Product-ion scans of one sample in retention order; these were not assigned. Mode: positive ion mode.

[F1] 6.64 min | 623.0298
strong (>30%): 477.9898 540.0031 558.0179 623.0339
medium (5-30%): 184.0725 289.9371 329.9524 331.2164 331.9538 351.9597 373.9652 393.9696 413.9729 415.9684 455.9849 457.9866 475.9929 478.9785 541.0052
weak (<5%): 291.9383 395.9706 539.8840

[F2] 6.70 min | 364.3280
strong (>30%): 184.0724
medium (5-30%): 112.0600 121.0930 123.1187 126.0659 129.0634 131.0905 139.0700 140.0834 147.1242 154.9428 163.0860 171.1186 189.1579 213.1569 217.2141 219.0095 263.1699 264.2678 336.3422 348.2783 362.3114

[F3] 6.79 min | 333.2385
strong (>30%): 333.2397
medium (5-30%): 184.0722 331.2202
weak (<5%): 107.0878 109.0964 125.0024 135.1212 148.0824 221.1593 240.1095 256.0036 256.2363 305.2069

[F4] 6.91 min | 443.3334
strong (>30%): 443.3322
medium (5-30%): 184.0750
weak (<5%): 109.1068 113.0618 119.0856 121.1042 125.0002 131.0884 133.1017 137.0475 145.1031 149.1283 174.1242 175.1493 177.1649 185.0830 185.1365 187.1504 199.1393 201.1642 203.1804 261.1344

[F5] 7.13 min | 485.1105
strong (>30%): 184.0754 263.0475 319.1045 375.1735 485.1052
medium (5-30%): 137.0466 223.0561 224.0642 225.0588 227.0417 263.0138 264.0541 301.0568 313.2711 320.1100 341.2923 342.3174 375.0946 376.1674 431.2164 445.2339 483.2791

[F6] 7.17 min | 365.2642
strong (>30%): 365.2640
medium (5-30%): 184.0755
weak (<5%): 95.0468 95.0949 105.0661 109.0996 119.0873 121.0976 147.1153 161.1311 199.1558 205.1723 210.2111 227.1771 228.0683 255.0994 255.2106 264.2695 266.2599 327.1490 363.2660 363.3078

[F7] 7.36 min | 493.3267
strong (>30%): 184.0748 493.3285
weak (<5%): 104.1104 125.0017 185.0828 436.2655

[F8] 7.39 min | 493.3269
strong (>30%): 184.0740 493.3278
medium (5-30%): 104.1110
weak (<5%): 125.0013 181.0324 185.0775 258.1137 313.2635 436.2529 478.3181

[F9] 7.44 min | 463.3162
strong (>30%): 184.0739 463.3135
weak (<5%): 104.1149 109.1052 125.0005 133.1095 137.0471 140.9952 145.1003 149.1366 184.0349 185.0688 185.1376 197.0187 201.1629 211.0839 255.2203 299.0599 341.2843 417.2937 447.3064 461.3179

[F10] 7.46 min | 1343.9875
strong (>30%): 463.3176 464.3209
medium (5-30%): 465.3204 903.6519 904.6555
weak (<5%): 184.0720 481.3294 504.3435 904.5314 905.6533

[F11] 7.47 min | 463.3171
strong (>30%): 184.0719 463.3167
medium (5-30%): 124.9939 137.0486 141.0048 153.0434 184.0250 185.0305 185.0772 197.0245 211.0769 223.0635 461.3193
weak (<5%): 109.1057 143.0092 150.0320 152.0578 187.1430 201.1704 341.2992 404.2345 461.2817

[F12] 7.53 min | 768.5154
strong (>30%): 184.0745
medium (5-30%): 146.9854 585.4484 586.4520 709.4409 710.4449 768.5128
weak (<5%): 185.0781 587.4316

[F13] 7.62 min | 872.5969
strong (>30%): 689.5303 690.5358 813.5243 814.5289 872.5989
medium (5-30%): 184.0735 687.5140 688.5171 691.5301 811.5090 812.5128 815.5290 870.5864
weak (<5%): 146.9817 629.4772 685.4943 686.5164 692.5372 809.4878 810.5082 811.3891 816.5250

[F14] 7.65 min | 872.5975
strong (>30%): 184.0739 689.5322 690.5338 813.5247 814.5295 872.6007
medium (5-30%): 687.5181 691.5360 811.5090 815.5319
weak (<5%): 146.9839 629.4777 641.3679 685.4996 688.5110 689.3654 812.5227 870.5786

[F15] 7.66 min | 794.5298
strong (>30%): 184.0740
medium (5-30%): 146.9835 185.0780 611.4634 612.4662 735.4554 736.4584 794.5298
weak (<5%): 186.0791 613.4741

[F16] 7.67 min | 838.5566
strong (>30%): 184.0746 655.4873
medium (5-30%): 185.0742 656.4931 657.4982 779.4799 780.4842 781.4960 838.5560
weak (<5%): 146.9810 381.2898 481.3268 653.4770 654.4835 658.4992 777.4815 782.4777 836.5708

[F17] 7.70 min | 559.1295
strong (>30%): 559.1312
medium (5-30%): 184.0774 225.0477 301.0533
weak (<5%): 167.0568 223.0548 224.0609 226.0474 227.0442 283.0556 285.0063 286.0104 287.0123 299.0602 300.0646 341.2408 356.0644 357.0594 358.0641 359.2444 415.2544 415.2816

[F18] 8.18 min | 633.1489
strong (>30%): 633.1497
weak (<5%): 167.0570 184.0765 223.0601 224.0660 225.0462 225.0658 285.0071 286.0057 287.0071 288.0105 299.0621 300.0633 301.0591 355.0389 355.0737 356.0631 357.0584 358.0665 361.0280 373.0913 374.0943

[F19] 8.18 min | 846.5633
strong (>30%): 146.9844 184.0744 663.4952 664.4984 787.4893
medium (5-30%): 659.5138 660.5252 661.4814 662.4833 663.3330 665.4975 783.5075 784.5097 785.4767 786.4701 788.4894 789.4971 846.5618
weak (<5%): 531.2484 623.5005 666.5195 844.5538

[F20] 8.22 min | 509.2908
strong (>30%): 509.2888
medium (5-30%): 184.0760 436.2593 441.3371 494.2532
weak (<5%): 124.9863 187.0771 256.2728 328.2449 407.2296 435.2616 480.2500 507.2240

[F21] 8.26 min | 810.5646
strong (>30%): 184.0741 627.4957
medium (5-30%): 146.9840 185.0771 628.4986 751.4895 752.4937 810.5663
weak (<5%): 198.0905 611.4648 613.4767 615.4969 625.4891 629.4870 639.4883 735.4573 737.4730 753.4783 761.4764 763.4902

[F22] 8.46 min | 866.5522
strong (>30%): 184.0739 615.4928 739.4926 740.4867 798.5615 799.5621
medium (5-30%): 146.9850 185.0786 264.2673 613.4807 615.3284 616.4930 737.4313 737.4673 738.4688 739.3354 741.4525 741.5048 796.5453 797.5506 800.5573 805.5111

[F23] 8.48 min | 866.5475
strong (>30%): 184.0746 615.4978 616.4947 739.4865 740.4822 798.5611 799.5657
medium (5-30%): 146.9846 613.4770 615.4180 617.5063 737.4568 738.4851 739.3401 739.4050 741.4991 796.5471 797.5416 798.4510 799.4830 800.4983 800.5645

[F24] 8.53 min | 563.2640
strong (>30%): 563.2653
medium (5-30%): 264.2606 489.2219 503.2394 504.2341 504.2667 535.2593 536.2522 560.2709 561.2366 561.2795
weak (<5%): 158.9630 175.1554 462.2137 475.2586 490.2213 494.2483 505.2686 507.1794 507.2730 560.1926 560.3594

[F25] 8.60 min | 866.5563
strong (>30%): 146.9803 184.0767 613.4900 615.4986 616.4908 737.4695 738.4611 739.4922 740.4968 796.5458 797.5549 798.5645 799.5619
medium (5-30%): 185.0826 613.3977 614.4825 681.5134 737.3001 741.5006 798.3635 800.5677 805.5076

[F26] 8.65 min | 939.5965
strong (>30%): 939.5980
medium (5-30%): 146.9830 184.0732 743.4597 802.5364 937.5648
weak (<5%): 619.4672 620.4560 639.5380 641.5033 739.4855 744.4403 744.4804 766.4823 776.5003 803.5434 804.5369 806.5574 812.5645 824.5742 825.5839 826.5803

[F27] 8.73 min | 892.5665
strong (>30%): 641.5117 765.5063 766.5054 824.5783
medium (5-30%): 146.9885 184.0722 642.5201 643.5267 725.5626 763.4856 764.5003 767.5175 824.4947 825.5758 826.5849
weak (<5%): 601.5224 639.4526 639.4938 666.4649 666.5050 822.5673 827.5786

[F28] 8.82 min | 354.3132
strong (>30%): 184.0742 354.3151
medium (5-30%): 264.2671
weak (<5%): 104.1141 106.0719 124.9551 124.9993 143.0715 144.0809 156.0734 185.0769 214.1907 256.2631 258.2216 262.1376 265.2725

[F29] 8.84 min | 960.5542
strong (>30%): 641.5117 765.5068 824.5798 825.5741
medium (5-30%): 146.9834 184.0748 642.5226 643.5132 725.5526 766.4120 766.4917 767.5039 823.6647 824.3135 824.4124 826.5219 826.6077
weak (<5%): 146.9471 641.4265 642.4489 825.4470 827.5955

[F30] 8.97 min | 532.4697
strong (>30%): 532.4670
medium (5-30%): 135.0067 148.0087 184.0630 200.9513 250.2557 493.3556 514.4203
weak (<5%): 262.2448 264.2372 355.2708

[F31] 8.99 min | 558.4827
strong (>30%): 558.4827
medium (5-30%): 216.9204
weak (<5%): 135.0044 142.9421 144.0418 158.9640 218.9008 226.9572 263.1882 421.2257 555.4504 556.5544

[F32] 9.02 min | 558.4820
strong (>30%): 558.4814
weak (<5%): 121.0702 146.9861 158.9663 167.0648 200.9564 211.1034 216.9150 219.9023 226.9566 257.2709 263.1957 264.2667 274.1650 276.2008 282.2831 294.9432 300.2949 318.2461 318.3116 421.2368 555.4022

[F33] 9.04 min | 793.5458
strong (>30%): 184.0735
medium (5-30%): 146.9856 185.0754 542.4846 543.4910 611.4637 613.4771 614.4922 666.4764 725.5566 726.5513 737.4755
weak (<5%): 104.1122 125.0032 186.0795 510.2601 614.4142 615.4834 667.4847 726.4613 735.4359 738.4565

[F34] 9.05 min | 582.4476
strong (>30%): 582.4481
medium (5-30%): 276.1959 298.1773 299.1795
weak (<5%): 135.0742 200.9625 226.9542 255.2298 262.1966 264.2543 277.1619 277.1988 298.1279 421.2298 525.3007 532.5624 534.5207 550.5637

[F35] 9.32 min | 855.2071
strong (>30%): 184.0746 855.2068
weak (<5%): 146.9841 185.0796 225.0423 286.0068 299.0620 300.0602 355.0649 356.0702 357.0646 669.5132 669.5490 670.5421 671.5131 672.5236 793.5320 794.5314 795.5104 834.5781 834.6172 852.5991

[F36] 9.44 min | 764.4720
strong (>30%): 146.9833 158.9668 184.0749 226.9534 560.4907
medium (5-30%): 225.1144 559.4282 559.4770 560.4092 561.4980 581.4488 582.4510 705.4381 706.4589
weak (<5%): 159.9742 160.9694 185.0558 227.9541 337.2573 465.2373 561.4061 562.5046

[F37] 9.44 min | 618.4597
strong (>30%): 560.5022 561.5004
medium (5-30%): 142.9367 164.9202 393.9494 475.9983 477.9868 540.0039 558.0157 560.3571 560.4003 562.4640 562.5036 615.5063
weak (<5%): 294.2698 306.8316 331.9492 363.2493 415.9784 455.9680 478.9446 615.3521

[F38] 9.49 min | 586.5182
strong (>30%): 586.5143
medium (5-30%): 583.4796
weak (<5%): 137.0556 264.2699 361.3211 448.8989 584.5048

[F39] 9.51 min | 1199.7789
strong (>30%): 1199.7865
medium (5-30%): 778.5405
weak (<5%): 219.1697 227.9630 270.9886 563.2300 725.5543 730.3004 732.4218 752.5022 757.5797 769.4514 779.5444 786.2607 802.5641 824.5895 828.5474 829.5671 830.5606 1197.6256 1197.7239

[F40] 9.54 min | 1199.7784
strong (>30%): 1199.7697
medium (5-30%): 184.0684 198.0938 560.4845 560.5220 667.4883 725.5164 725.5584 752.5112 753.5206 765.5040 778.5131 779.5196 780.5486 802.5117 802.5549 824.4805 824.5900 825.5718 828.5634 829.5289 1197.7683

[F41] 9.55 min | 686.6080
strong (>30%): 684.5845 686.6049
medium (5-30%): 319.2213 407.2163 560.4882 561.4960 562.5192 563.4959
weak (<5%): 148.9836 158.9627 200.9521 226.9503 280.1245 428.3407 560.4021 562.4225 564.5164

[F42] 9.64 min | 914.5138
strong (>30%): 146.9833 226.9525 595.4591 596.4772 719.4654 778.5275 779.5367
medium (5-30%): 158.9590 465.2395 573.4058 573.4905 574.4879 575.5255 596.4294 597.4503 720.4661 721.4531 779.4026 780.5413 781.5559 789.4915 790.5178

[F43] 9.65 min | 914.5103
strong (>30%): 146.9845 158.9663 226.9518 595.4719 719.4598 778.5360 779.5471
medium (5-30%): 135.0055 184.0696 573.4802 574.4919 574.5251 575.5132 596.4741 597.4739 719.3519 720.3768 720.4480 722.4781 778.3994 780.5391 798.5751

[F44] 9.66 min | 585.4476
strong (>30%): 585.4434
medium (5-30%): 529.3017 529.3859
weak (<5%): 134.9968 164.9162 511.3671 530.3900

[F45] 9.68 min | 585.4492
strong (>30%): 585.4472
medium (5-30%): 135.0014 226.9512 244.9789 331.2218 511.3540 529.3774 530.3939 541.4078 583.2549
weak (<5%): 157.0717 202.9935 264.2680 267.1017 288.1978 539.4435 567.4627

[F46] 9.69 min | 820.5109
strong (>30%): 146.9844 184.0750 639.4927 641.5099 752.5106 763.4961 765.5051
medium (5-30%): 100.1176 216.9194 226.9521 421.2322 547.4738 569.4438 570.4542 640.4391 640.4929 642.5189 693.4492 694.4597 753.5314 763.4346 764.5004

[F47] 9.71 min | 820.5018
strong (>30%): 146.9848 184.0754 569.4585 639.4990 641.5093 752.5230 763.4832 765.4981
medium (5-30%): 226.9488 270.9770 421.2311 547.4634 570.4544 639.4135 640.4953 642.5031 693.4494 694.4087 694.4639 753.5220 764.4903 765.4142

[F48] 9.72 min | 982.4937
strong (>30%): 146.9846 595.4672 778.5350 779.5389
medium (5-30%): 226.9571 421.2376 573.4534 573.4860 596.4702 719.4630 720.4625 721.4649 778.4308 780.5329 790.5381 846.5136 848.5710
weak (<5%): 184.0631 574.5130 752.5090 779.3221 804.5364

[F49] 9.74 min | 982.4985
strong (>30%): 146.9836 226.9523 778.5391 779.5406
medium (5-30%): 294.9384 310.9300 421.2315 569.4572 573.4820 595.3588 595.4655 596.4630 597.4769 719.4311 719.4713 720.4645 778.4422 779.4241 780.5437 789.5106 792.5327 824.5765

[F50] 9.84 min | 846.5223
strong (>30%): 146.9837 595.4694 719.4601 778.5335 779.5422
medium (5-30%): 158.9659 164.9967 185.1141 226.9497 465.2231 573.4846 574.4891 595.3677 596.4710 597.4731 665.5043 719.3837 720.4747 721.4557 778.4017 780.5455 781.5397

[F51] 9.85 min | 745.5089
strong (>30%): 184.0740
medium (5-30%): 135.0089 185.0787 200.9508 336.9251 685.3698 685.4414 686.4479
weak (<5%): 158.9674 167.0668 184.0260 191.1484 226.9543 270.9847 298.0264 321.1107 544.1996 544.2560 589.5184 741.3712

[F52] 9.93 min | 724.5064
strong (>30%): 588.5314 685.4348 686.4388
medium (5-30%): 589.5323
weak (<5%): 542.4895 543.4946 590.5385 687.4468

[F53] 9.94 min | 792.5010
strong (>30%): 146.9832 158.9664 184.0740 226.9516 588.5369
medium (5-30%): 100.1152 186.0805 510.2681 511.2657 542.4792 542.5070 573.4898 585.4570 588.4614 589.5301 607.4614 608.4577 666.4919 725.5502 731.4448 745.4724 790.5438

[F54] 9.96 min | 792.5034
strong (>30%): 146.9828 158.9679 184.0730 226.9517 588.5320 607.4672
medium (5-30%): 100.1169 164.9830 185.0766 510.2516 511.2768 542.4954 589.5338 595.4677 608.4785 666.4810 725.5128 725.5851 726.5532 731.4648 732.4532 790.5334

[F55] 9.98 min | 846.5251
strong (>30%): 146.9831 595.4708 719.4661 778.5365 779.5372
medium (5-30%): 147.9874 216.9201 476.3242 573.4886 574.4651 574.4931 588.5372 596.4751 597.4749 719.3280 720.4624 721.4696 780.5440 781.5378
weak (<5%): 524.3218 596.4077 665.5320

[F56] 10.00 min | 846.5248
strong (>30%): 146.9839 595.4686 719.4595 778.5357 779.5394
medium (5-30%): 158.9620 164.9892 184.0742 216.9254 573.4879 574.4962 595.3683 596.4670 597.4726 665.5209 720.4731 721.4615 778.4115 780.5385 781.5370
weak (<5%): 719.3303 778.3487

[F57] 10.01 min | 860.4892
strong (>30%): 158.9650 226.9512
medium (5-30%): 146.9864 226.9155 294.9490 510.2620 542.4603 588.4998 607.4709 622.4634 666.4951 725.5399 743.4333 745.4835 778.5407 790.5364 792.5085 792.5580 793.5056 803.5256 804.5197 804.5623

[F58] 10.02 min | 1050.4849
strong (>30%): 719.4714 778.5349 779.5407
medium (5-30%): 146.9801 226.9540 362.9131 389.2483 595.4169 595.4603 596.4724 597.4858 720.3832 720.4973 721.5022 752.5085 753.5267 780.5336 781.5686 804.5562 805.5140 846.5313 848.5808

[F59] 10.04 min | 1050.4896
strong (>30%): 719.4669 778.5378 779.5381
medium (5-30%): 146.9823 216.9267 226.9473 573.4522 595.4730 596.4321 596.4650 720.4617 721.4680 752.4868 752.5361 778.4347 780.5504 781.5266 804.5316 804.5580 828.5596 846.5154 848.5224

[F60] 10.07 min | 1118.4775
strong (>30%): 778.5353 779.5389
medium (5-30%): 146.9818 184.0783 226.9514 362.9246 595.4647 719.3927 719.4678 725.5536 746.5004 752.5159 778.4644 779.3985 780.5222 793.5443 798.5535 802.5508 804.5220 820.4985 846.5315 847.5185

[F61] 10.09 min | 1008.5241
strong (>30%): 804.5479 805.5612
medium (5-30%): 135.0083 146.9830 164.9974 226.9483 270.9817 421.2228 621.4794 622.4628 743.4359 745.4156 745.4684 746.4809 763.5051 778.5405 779.5627 802.5348 804.4376 805.4747 806.5657 873.5102

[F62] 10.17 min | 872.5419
strong (>30%): 146.9839 621.4854 745.4776 804.5550 805.5471
medium (5-30%): 158.9688 164.9933 184.0752 226.9543 599.4550 599.5110 600.5010 619.4602 622.4847 623.4965 743.4713 746.4766 747.4801 748.4673 802.5322 803.5329 806.5478

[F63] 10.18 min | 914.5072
strong (>30%): 146.9823 595.4715 719.4577 778.5272 779.5316
medium (5-30%): 158.9690 553.4600 573.4845 574.4732 595.3676 596.4682 597.4818 720.3943 720.4670 721.4818 778.3531 779.4171 780.4899 780.5548 804.5551
weak (<5%): 805.5491 911.5941

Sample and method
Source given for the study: animalia
Mass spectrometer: maXis
Preparation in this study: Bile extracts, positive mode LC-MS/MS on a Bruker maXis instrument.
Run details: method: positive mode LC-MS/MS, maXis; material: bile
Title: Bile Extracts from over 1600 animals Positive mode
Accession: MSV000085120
